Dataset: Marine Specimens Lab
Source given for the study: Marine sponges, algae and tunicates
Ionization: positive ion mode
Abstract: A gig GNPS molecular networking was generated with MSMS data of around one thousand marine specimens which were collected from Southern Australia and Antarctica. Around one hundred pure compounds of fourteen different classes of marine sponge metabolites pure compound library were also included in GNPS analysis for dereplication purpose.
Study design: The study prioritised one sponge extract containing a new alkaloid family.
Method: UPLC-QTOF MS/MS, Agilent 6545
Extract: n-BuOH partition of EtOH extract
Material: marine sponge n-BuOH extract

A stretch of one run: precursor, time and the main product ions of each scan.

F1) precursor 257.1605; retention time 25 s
Strong [over 25%]: 56.045 / 98.062 / 126.092
Medium [5 to 25%]: 55.026 / 60.050 / 67.049 / 72.048 / 84.073 / 87.035 / 152.089

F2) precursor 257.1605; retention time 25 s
Strong [over 25%]: 67.045 / 98.062 / 126.092
Medium [5 to 25%]: 58.062 / 68.043 / 72.049 / 84.071 / 87.034 / 115.028 / 127.098

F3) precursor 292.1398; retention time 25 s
Strong [over 25%]: 138.055 / 163.052 / 180.078
Medium [5 to 25%]: 69.039 / 71.040 / 178.059 / 181.079 / 222.081 / 230.092
Weak [up to 5%]: 232.106

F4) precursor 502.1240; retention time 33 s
Strong [over 25%]: 58.066
Medium [5 to 25%]: 95.060 / 138.105 / 283.058
Weak [up to 5%]: 59.066 / 98.071 / 135.050 / 203.077 / 272.133 / 321.101

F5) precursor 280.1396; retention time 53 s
Strong [over 25%]: 138.048 / 163.044 / 206.085
Medium [5 to 25%]: 56.036 / 94.021 / 135.047 / 164.046 / 190.051 / 207.087
Weak [up to 5%]: 180.067

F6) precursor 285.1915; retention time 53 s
Strong [over 25%]: 87.028 / 98.055 / 126.084
Medium [5 to 25%]: 55.005 / 67.039 / 84.064 / 98.040 / 112.071 / 115.023 / 143.111

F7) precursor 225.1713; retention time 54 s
Strong [over 25%]: 55.040 / 83.033
Medium [5 to 25%]: 69.055 / 84.036 / 86.080 / 98.054 / 126.085
Weak [up to 5%]: 56.038 / 84.064 / 87.083

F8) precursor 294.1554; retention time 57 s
Strong [over 25%]: 163.047 / 192.073
Medium [5 to 25%]: 94.028 / 135.052 / 138.052 / 164.049 / 180.072 / 193.075
Weak [up to 5%]: 56.038 / 138.072

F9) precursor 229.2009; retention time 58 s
Strong [over 25%]: 57.060 / 69.058 / 86.085 / 139.016
Medium [5 to 25%]: 68.040 / 68.050 / 100.011 / 102.078 / 126.092 / 141.035

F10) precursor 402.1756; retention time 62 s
Strong [over 25%]: 298.091 / 300.105 / 310.092 / 311.099 / 312.110 / 356.132
Medium [5 to 25%]: 138.064 / 296.073 / 299.100 / 357.140

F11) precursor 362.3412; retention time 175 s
Strong [over 25%]: 69.027
Medium [5 to 25%]: 55.015 / 70.029 / 71.005 / 81.025 / 84.035 / 102.043 / 107.037 / 109.052 / 149.082

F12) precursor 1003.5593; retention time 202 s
Strong [over 25%]: 971.533 / 1003.562
Medium [5 to 25%]: 953.520 / 954.524 / 972.534
Weak [up to 5%]: 954.576 / 955.528 / 973.539 / 974.539 / 985.554

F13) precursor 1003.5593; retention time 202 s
Strong [over 25%]: 971.535 / 1003.563
Medium [5 to 25%]: 953.521 / 954.528 / 955.527 / 972.534
Weak [up to 5%]: 242.288 / 954.604 / 973.534 / 985.534

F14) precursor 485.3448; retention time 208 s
Strong [over 25%]: 485.340
Medium [5 to 25%]: 95.084 / 98.983 / 139.025 / 183.100 / 184.069 / 185.073 / 288.054 / 345.163 / 426.314

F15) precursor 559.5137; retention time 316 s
Strong [over 25%]: 559.519
Medium [5 to 25%]: 85.066 / 110.035 / 141.065 / 151.058 / 517.315
Weak [up to 5%]: 58.072 / 71.082 / 161.086 / 282.271

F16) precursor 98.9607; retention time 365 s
Strong [over 25%]: 55.934 / 58.065
Medium [5 to 25%]: 56.941 / 57.935 / 71.929 / 72.937
Weak [up to 5%]: 53.938 / 58.960
